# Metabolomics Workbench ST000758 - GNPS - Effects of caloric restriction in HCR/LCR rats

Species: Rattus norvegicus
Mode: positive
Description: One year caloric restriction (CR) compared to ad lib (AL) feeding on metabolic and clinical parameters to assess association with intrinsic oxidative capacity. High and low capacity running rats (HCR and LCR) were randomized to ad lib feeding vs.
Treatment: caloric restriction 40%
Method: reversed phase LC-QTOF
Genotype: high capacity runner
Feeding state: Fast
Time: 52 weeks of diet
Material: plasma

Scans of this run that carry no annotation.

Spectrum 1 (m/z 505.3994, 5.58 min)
59.062 (524), 115.083 (22), 117.038 (29), 117.051 (15), 118.034 (22), 344.204 (37), 353.327 (38), 386.256 (13), 408.334 (41), 425.379 (97), 447.380 (57), 470.365 (190), 505.399 (999)

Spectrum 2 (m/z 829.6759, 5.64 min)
184.073 (171), 185.077 (41), 186.078 (23), 811.599 (999)

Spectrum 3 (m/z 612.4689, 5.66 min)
151.145 (26), 161.135 (27), 244.114 (58), 259.242 (34), 287.262 (27), 299.256 (28), 335.251 (29), 357.080 (136), 369.350 (447), 440.202 (28), 496.275 (36), 551.334 (88), 552.333 (149), 559.475 (57), 577.473 (135), 594.455 (52), 595.476 (39), 612.468 (999)

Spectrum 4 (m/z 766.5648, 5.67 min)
184.073 (28), 293.211 (26), 339.277 (28), 363.174 (29), 367.338 (36), 369.351 (460), 381.192 (33), 383.332 (475), 384.332 (32), 493.313 (63), 605.459 (29), 605.480 (38), 713.510 (26), 731.533 (105), 748.543 (105), 749.501 (42), 749.536 (217), 766.563 (999)

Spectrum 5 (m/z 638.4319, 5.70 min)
88.113 (210), 223.052 (35), 279.112 (26), 335.180 (48), 453.124 (52), 509.184 (215), 565.248 (122), 603.504 (28), 621.311 (999), 638.435 (944)

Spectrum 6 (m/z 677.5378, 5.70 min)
184.066 (160), 309.103 (139), 309.128 (416), 338.278 (580), 383.331 (617), 383.344 (154), 642.489 (999), 642.510 (600), 642.560 (600)

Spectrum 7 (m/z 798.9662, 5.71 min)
113.134 (49), 149.024 (238), 167.034 (93), 184.075 (142), 261.152 (70), 279.157 (83), 352.353 (23), 369.351 (86), 391.286 (999), 408.313 (90), 745.585 (20), 763.566 (113), 780.543 (101), 780.572 (119), 780.599 (144), 781.563 (73)

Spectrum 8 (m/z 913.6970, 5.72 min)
184.074 (112), 808.585 (688), 826.600 (999), 855.564 (27), 855.666 (21), 913.696 (243)

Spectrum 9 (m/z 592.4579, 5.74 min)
161.130 (27), 177.168 (25), 203.181 (31), 233.235 (33), 261.220 (27), 313.275 (57), 314.272 (76), 335.254 (22), 367.331 (29), 368.168 (28), 369.353 (999), 371.212 (21), 383.330 (67), 384.332 (131), 385.354 (33), 512.421 (22), 574.487 (126), 592.462 (488)

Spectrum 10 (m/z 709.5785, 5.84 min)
184.074 (11), 383.327 (7), 496.507 (20), 502.500 (14), 520.518 (7), 526.518 (116), 650.512 (236), 707.321 (7), 709.585 (999)

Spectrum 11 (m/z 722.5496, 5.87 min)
184.073 (7), 264.269 (9), 280.263 (19), 346.014 (8), 462.799 (17), 502.497 (83), 503.504 (7), 520.508 (95), 521.517 (5), 638.419 (7), 652.438 (6), 656.432 (7), 682.453 (29), 693.015 (73), 693.510 (9), 720.228 (9), 722.549 (999)

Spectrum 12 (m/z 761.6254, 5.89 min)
184.074 (243), 703.575 (999), 761.627 (177)

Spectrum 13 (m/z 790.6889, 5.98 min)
184.074 (546), 367.336 (96), 369.353 (999), 370.354 (137), 371.358 (80), 383.332 (58), 404.389 (244), 589.487 (57), 607.473 (150), 703.572 (343), 719.562 (51), 731.453 (147), 737.571 (97), 755.586 (78), 772.568 (69), 772.638 (53), 773.560 (45), 782.566 (862)

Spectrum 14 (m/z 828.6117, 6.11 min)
146.982 (37), 184.074 (131), 369.352 (36), 513.243 (35), 623.501 (105), 645.485 (874), 769.478 (999), 770.566 (73), 810.602 (228)

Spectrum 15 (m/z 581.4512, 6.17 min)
57.073 (21), 249.185 (31), 277.181 (37), 369.355 (26), 463.416 (129), 519.477 (709), 529.465 (67), 547.473 (289), 564.499 (999), 581.460 (27)

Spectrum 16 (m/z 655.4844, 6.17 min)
95.088 (8), 215.178 (11), 244.215 (16), 339.286 (19), 340.288 (19), 369.351 (144), 370.356 (150), 582.252 (41), 595.446 (38), 602.501 (51), 602.534 (86), 620.522 (19), 637.484 (20), 638.288 (52), 638.325 (72), 655.491 (999)

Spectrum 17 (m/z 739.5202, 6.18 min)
59.063 (24), 367.334 (57), 368.341 (57), 556.508 (544), 680.498 (999)

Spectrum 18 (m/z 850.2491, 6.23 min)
184.073 (15), 223.065 (29), 266.999 (27), 281.051 (65), 297.081 (32), 299.063 (28), 341.017 (78), 355.071 (346), 371.101 (249), 415.038 (16), 429.088 (131), 445.121 (183), 503.106 (46), 519.143 (41), 577.126 (29), 815.212 (127), 832.587 (19), 850.251 (999)

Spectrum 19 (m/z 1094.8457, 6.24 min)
184.074 (114), 717.576 (72), 736.585 (65), 758.560 (376), 758.586 (293), 759.558 (178), 759.587 (236), 760.593 (240), 764.563 (116), 780.538 (101), 781.558 (67), 782.571 (999), 783.569 (466), 804.536 (60), 828.121 (52), 990.562 (57), 1059.669 (78), 1076.769 (79)

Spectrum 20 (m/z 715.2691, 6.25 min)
184.071 (186), 184.084 (74), 257.227 (292), 347.190 (102), 369.349 (999), 370.360 (316), 383.327 (214), 383.357 (375), 697.510 (145), 698.466 (72)

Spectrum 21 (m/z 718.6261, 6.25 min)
125.000 (38), 184.074 (999), 185.077 (316), 700.583 (79), 716.290 (40)

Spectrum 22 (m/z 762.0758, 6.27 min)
125.000 (45), 184.073 (999), 185.076 (394), 186.078 (283), 187.081 (42), 748.584 (63), 758.568 (181), 759.572 (48)

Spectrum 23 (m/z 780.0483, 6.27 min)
184.073 (506), 185.077 (57), 597.485 (55), 721.477 (65), 758.569 (769), 759.573 (999), 760.575 (388), 780.046 (32)

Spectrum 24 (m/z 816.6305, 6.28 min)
184.073 (129), 758.569 (999), 816.623 (219)

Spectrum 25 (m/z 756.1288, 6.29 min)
124.998 (22), 147.124 (73), 159.118 (34), 161.131 (71), 184.073 (999), 259.244 (50), 333.201 (73), 351.225 (50), 352.221 (63), 367.336 (282), 368.342 (235), 369.350 (648), 370.354 (532), 371.363 (60), 696.489 (35), 703.561 (186), 720.550 (72), 736.600 (91)

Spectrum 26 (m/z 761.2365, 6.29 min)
125.000 (36), 184.074 (999), 185.077 (353), 186.078 (218), 187.080 (20)

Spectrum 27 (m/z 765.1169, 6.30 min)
184.075 (28), 253.250 (20), 327.292 (36), 340.283 (24), 478.320 (24), 575.499 (29), 579.533 (999), 580.540 (701), 748.533 (31), 754.576 (23), 758.563 (28)

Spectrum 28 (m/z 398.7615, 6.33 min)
86.099 (35), 162.945 (32), 163.016 (55), 295.196 (74), 313.206 (51), 319.195 (999), 337.208 (246), 398.764 (203)

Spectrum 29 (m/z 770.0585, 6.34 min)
184.073 (32), 369.351 (25), 579.534 (130), 580.537 (999), 581.540 (186), 752.549 (61), 758.568 (98), 759.568 (84), 770.062 (34)

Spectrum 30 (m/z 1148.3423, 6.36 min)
184.073 (47), 579.529 (21), 718.596 (29), 721.468 (33), 746.578 (52), 758.564 (999), 759.574 (141), 760.572 (37), 780.546 (586), 781.545 (29), 781.564 (34), 784.589 (90), 785.583 (31), 1148.334 (419)

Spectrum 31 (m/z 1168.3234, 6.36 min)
184.073 (95), 758.569 (999), 759.570 (898), 760.573 (234), 782.576 (26), 783.573 (32), 784.580 (577), 785.586 (429), 786.592 (121), 808.583 (44), 809.593 (35), 1168.324 (108)

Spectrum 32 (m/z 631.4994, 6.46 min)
59.064 (87), 149.132 (18), 245.103 (17), 263.090 (93), 367.345 (28), 369.348 (165), 369.360 (94), 370.355 (117), 441.391 (23), 527.465 (50), 563.399 (52), 578.526 (35), 589.460 (18), 613.502 (18), 614.429 (27), 614.479 (27), 629.404 (37), 631.493 (999)

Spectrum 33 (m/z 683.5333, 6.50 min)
81.081 (25), 147.113 (79), 161.132 (17), 175.147 (41), 237.175 (42), 313.298 (12), 369.352 (573), 370.359 (53), 383.325 (108), 383.341 (117), 648.565 (35), 683.534 (999)

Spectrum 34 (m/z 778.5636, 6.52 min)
147.115 (7), 184.074 (22), 243.211 (8), 339.197 (9), 357.210 (22), 367.336 (9), 369.351 (220), 467.374 (7), 579.535 (185), 589.533 (7), 707.545 (10), 720.574 (10), 725.554 (34), 731.606 (18), 743.569 (27), 760.555 (9), 761.592 (13), 778.574 (999)

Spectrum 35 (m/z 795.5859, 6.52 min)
579.535 (999), 778.559 (205), 784.585 (29), 795.592 (582)

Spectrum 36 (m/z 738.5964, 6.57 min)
161.133 (20), 184.074 (43), 185.076 (19), 186.078 (22), 301.216 (38), 367.335 (910), 369.352 (255), 370.354 (206), 371.359 (67), 383.330 (22), 385.350 (43), 685.547 (106), 702.544 (22), 703.568 (35), 720.561 (151), 738.586 (999)

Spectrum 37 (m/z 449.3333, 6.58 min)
59.063 (689), 449.339 (999)

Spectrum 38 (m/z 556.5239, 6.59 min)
184.071 (22), 229.192 (31), 243.214 (32), 264.271 (62), 269.168 (27), 282.271 (27), 282.283 (68), 300.286 (93), 369.353 (590), 370.368 (23), 384.348 (24), 502.500 (36), 520.510 (42), 520.538 (46), 538.518 (491), 539.407 (129), 539.425 (75), 556.532 (999)

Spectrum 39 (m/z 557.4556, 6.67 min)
89.063 (23), 147.121 (88), 161.130 (62), 189.162 (50), 215.183 (36), 367.334 (210), 369.352 (999), 371.358 (70), 372.094 (94), 372.236 (94), 385.343 (203)

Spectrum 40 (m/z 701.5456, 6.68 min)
147.113 (32), 184.072 (51), 333.142 (21), 333.199 (27), 367.333 (53), 369.351 (283), 370.350 (95), 383.332 (999), 384.330 (34), 442.332 (25), 560.500 (28), 683.518 (75), 683.551 (103), 701.552 (821)

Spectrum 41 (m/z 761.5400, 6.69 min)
86.098 (26), 125.000 (66), 184.074 (999), 185.077 (436), 497.343 (27), 759.144 (178)

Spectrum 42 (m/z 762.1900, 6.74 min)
125.000 (41), 184.073 (999), 185.076 (236), 186.077 (53), 760.140 (20)

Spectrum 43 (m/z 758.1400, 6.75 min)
125.003 (22), 184.073 (999), 185.079 (23), 369.351 (135), 370.355 (183), 371.358 (25), 686.549 (29), 704.577 (48), 756.122 (26)

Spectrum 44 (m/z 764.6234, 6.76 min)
184.074 (791), 185.076 (313), 186.078 (333), 187.081 (93), 369.353 (133), 370.361 (60), 371.359 (49), 579.535 (999), 708.542 (44), 711.578 (74), 760.587 (55), 761.587 (60)

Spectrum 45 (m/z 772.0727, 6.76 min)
184.073 (830), 185.077 (61), 369.351 (317), 370.355 (224), 478.326 (32), 504.345 (76), 505.350 (30), 599.500 (103), 600.505 (68), 719.566 (33), 723.490 (152), 724.496 (123), 760.583 (999), 761.587 (835), 762.592 (67), 763.594 (33), 764.612 (37), 772.071 (337)

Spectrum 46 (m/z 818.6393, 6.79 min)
184.074 (131), 760.586 (999)

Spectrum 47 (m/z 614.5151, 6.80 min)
161.131 (33), 175.148 (32), 184.133 (31), 202.142 (96), 210.148 (34), 211.133 (84), 228.160 (114), 281.018 (24), 369.353 (732), 370.357 (27), 383.365 (32), 397.389 (35), 563.342 (38), 596.475 (32), 596.498 (175), 597.379 (44), 597.491 (37), 614.511 (999)

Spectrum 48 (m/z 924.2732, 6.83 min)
219.174 (15), 267.002 (15), 281.050 (32), 297.084 (13), 299.059 (15), 341.017 (57), 355.072 (200), 359.036 (13), 371.101 (203), 429.091 (157), 445.122 (128), 503.103 (29), 519.134 (26), 651.151 (20), 799.516 (15), 834.592 (16), 889.237 (116), 924.265 (999)

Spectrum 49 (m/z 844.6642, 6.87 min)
184.073 (107), 786.601 (999), 844.654 (204)

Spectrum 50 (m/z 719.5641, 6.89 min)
135.117 (9), 147.117 (11), 161.132 (9), 175.147 (9), 184.073 (162), 185.076 (29), 243.208 (8), 287.272 (8), 315.195 (19), 333.207 (46), 351.217 (37), 369.352 (313), 383.332 (25), 578.521 (12), 619.470 (9), 683.542 (57), 701.550 (43), 719.573 (999)

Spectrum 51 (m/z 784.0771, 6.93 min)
125.001 (32), 184.072 (999), 185.079 (91), 259.236 (54), 287.265 (44), 369.352 (402), 370.351 (66), 398.390 (51), 731.581 (39), 748.558 (62), 748.587 (35), 761.570 (52), 761.594 (65), 762.593 (141), 763.582 (71), 764.606 (89), 765.635 (36), 780.547 (63)

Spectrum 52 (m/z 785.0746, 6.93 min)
125.003 (37), 184.073 (999), 185.078 (89), 186.089 (42), 369.351 (413), 369.378 (43), 370.356 (108), 383.367 (121), 397.377 (44), 749.574 (36), 750.549 (36), 750.575 (36), 761.585 (177), 766.608 (49), 767.658 (37), 782.571 (167), 783.569 (192), 785.069 (85)

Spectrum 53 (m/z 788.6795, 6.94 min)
86.098 (27), 125.000 (62), 184.073 (999), 185.076 (572), 186.078 (300), 525.375 (25), 526.376 (26), 786.073 (173)

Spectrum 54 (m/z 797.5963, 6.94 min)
184.074 (225), 502.331 (53), 603.537 (29), 608.565 (137), 625.520 (100), 749.508 (164), 780.592 (22), 786.599 (999), 787.603 (142), 788.609 (117), 789.611 (95), 790.594 (22), 790.621 (48), 797.608 (646)

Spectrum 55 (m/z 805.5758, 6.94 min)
184.074 (16), 370.353 (12), 502.329 (111), 506.287 (10), 506.361 (76), 521.307 (9), 603.536 (49), 663.440 (38), 664.257 (15), 665.452 (15), 718.568 (18), 765.481 (20), 786.604 (40), 787.606 (18), 788.602 (19), 789.608 (11), 802.990 (7), 805.576 (999)

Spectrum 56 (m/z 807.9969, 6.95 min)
184.073 (426), 185.077 (38), 625.520 (31), 749.507 (52), 786.602 (976), 787.605 (999), 788.606 (247)

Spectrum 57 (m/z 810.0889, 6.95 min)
125.000 (24), 184.074 (999), 626.517 (21), 750.515 (23), 786.597 (33), 787.607 (27), 807.998 (37)

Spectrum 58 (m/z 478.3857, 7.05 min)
88.113 (999), 337.211 (75), 371.106 (32)

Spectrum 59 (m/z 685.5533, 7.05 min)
135.120 (20), 137.130 (19), 147.114 (44), 161.132 (69), 179.177 (18), 189.157 (22), 219.213 (30), 243.217 (57), 287.270 (44), 317.209 (124), 367.331 (23), 369.353 (855), 385.343 (21), 477.434 (24), 517.478 (37), 685.555 (999)

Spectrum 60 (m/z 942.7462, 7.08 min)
369.351 (27), 534.522 (186), 552.535 (101), 573.489 (23), 589.494 (28), 597.488 (56), 613.485 (93), 627.460 (119), 629.479 (100), 783.566 (27), 785.584 (27), 807.616 (61), 825.607 (32), 871.682 (44), 889.694 (395), 907.700 (415), 924.696 (32), 942.734 (999)

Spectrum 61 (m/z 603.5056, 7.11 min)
59.063 (196), 133.103 (58), 135.112 (39), 147.115 (47), 161.131 (71), 177.161 (44), 233.230 (40), 235.095 (118), 235.135 (61), 369.351 (798), 370.349 (233), 397.383 (183), 398.383 (560), 573.278 (40), 586.428 (43), 586.467 (187), 586.503 (40), 603.511 (999)

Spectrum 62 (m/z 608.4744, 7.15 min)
163.148 (43), 197.080 (110), 207.102 (64), 264.270 (172), 311.258 (591), 311.276 (133), 337.274 (848), 339.293 (123), 369.353 (502), 371.355 (64), 534.529 (543), 573.486 (999), 573.563 (53), 590.599 (81), 591.446 (285), 591.494 (258), 591.579 (244), 608.474 (534)

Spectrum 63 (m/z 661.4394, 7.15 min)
369.350 (7), 370.359 (9), 381.124 (12), 437.172 (7), 437.195 (25), 493.256 (100), 549.312 (184), 605.377 (235), 661.435 (999)

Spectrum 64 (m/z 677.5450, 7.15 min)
161.134 (33), 275.206 (14), 277.811 (29), 287.267 (52), 297.299 (30), 309.211 (38), 369.352 (236), 383.337 (102), 385.325 (9), 478.317 (38), 492.355 (39), 506.356 (29), 605.386 (21), 659.517 (34), 659.543 (89), 660.532 (11), 661.437 (50), 677.551 (999)

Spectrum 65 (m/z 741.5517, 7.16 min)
147.116 (21), 301.220 (38), 302.219 (30), 304.243 (30), 319.232 (44), 337.241 (54), 338.242 (35), 367.339 (36), 369.353 (367), 370.358 (518), 371.361 (46), 373.200 (46), 578.503 (21), 670.561 (87), 688.569 (77), 706.584 (191), 706.617 (30), 741.542 (999)

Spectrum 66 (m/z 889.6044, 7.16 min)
163.112 (51), 219.175 (468), 362.176 (109), 363.182 (80), 524.278 (117), 525.280 (43), 564.336 (66), 580.340 (34), 581.349 (67), 630.322 (53), 686.380 (185), 687.389 (39), 742.439 (152), 743.447 (169), 798.505 (52), 799.515 (999), 872.656 (36), 889.612 (703)

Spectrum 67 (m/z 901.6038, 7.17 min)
184.077 (82), 219.175 (702), 362.166 (97), 534.524 (201), 552.544 (80), 564.345 (71), 580.341 (100), 581.332 (68), 632.347 (83), 799.494 (128), 799.521 (144), 812.607 (67), 814.618 (225), 848.658 (94), 848.687 (241), 883.660 (67), 884.669 (67), 901.616 (999)

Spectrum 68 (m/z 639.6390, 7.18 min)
88.113 (425), 264.271 (65), 336.184 (12), 370.352 (16), 453.209 (18), 509.180 (48), 509.280 (29), 510.186 (80), 510.285 (67), 534.522 (220), 552.516 (35), 552.542 (109), 566.244 (28), 566.347 (51), 604.546 (39), 622.315 (319), 622.413 (263), 639.641 (999)

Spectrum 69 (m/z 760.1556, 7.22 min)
124.997 (22), 184.073 (999), 185.077 (44), 391.205 (22), 392.204 (22), 741.611 (27), 758.122 (20)

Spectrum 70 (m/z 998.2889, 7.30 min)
184.074 (19), 223.065 (9), 281.049 (49), 297.083 (13), 299.059 (17), 341.020 (44), 355.071 (130), 359.029 (10), 371.100 (189), 429.089 (102), 445.119 (107), 503.106 (74), 519.139 (21), 927.746 (10), 945.700 (10), 963.251 (80), 981.624 (12), 998.287 (999)

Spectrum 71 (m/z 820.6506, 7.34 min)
184.073 (151), 369.353 (55), 758.500 (34), 760.509 (46), 762.599 (999), 807.636 (24)

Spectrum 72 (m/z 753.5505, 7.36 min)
147.118 (10), 161.132 (11), 175.148 (10), 243.212 (10), 349.194 (27), 350.206 (12), 361.278 (10), 362.278 (13), 367.194 (105), 369.352 (246), 370.355 (198), 385.205 (332), 392.293 (11), 579.531 (21), 718.551 (25), 735.549 (29), 736.559 (32), 753.560 (999)

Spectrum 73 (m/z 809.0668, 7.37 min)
88.112 (399), 184.073 (854), 370.357 (130), 575.496 (134), 579.534 (148), 580.536 (577), 625.516 (152), 625.564 (405), 625.592 (158), 721.568 (266), 749.507 (212), 749.561 (999), 750.572 (141), 784.583 (450), 788.614 (548), 789.614 (264), 789.638 (236), 809.056 (159)

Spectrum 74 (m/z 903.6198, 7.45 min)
217.160 (65), 219.175 (588), 362.171 (100), 525.282 (74), 564.339 (164), 581.346 (102), 596.476 (60), 632.332 (120), 686.377 (82), 742.439 (93), 743.449 (229), 782.512 (72), 798.508 (66), 799.511 (890), 816.642 (161), 850.700 (999), 868.710 (125), 903.622 (957)
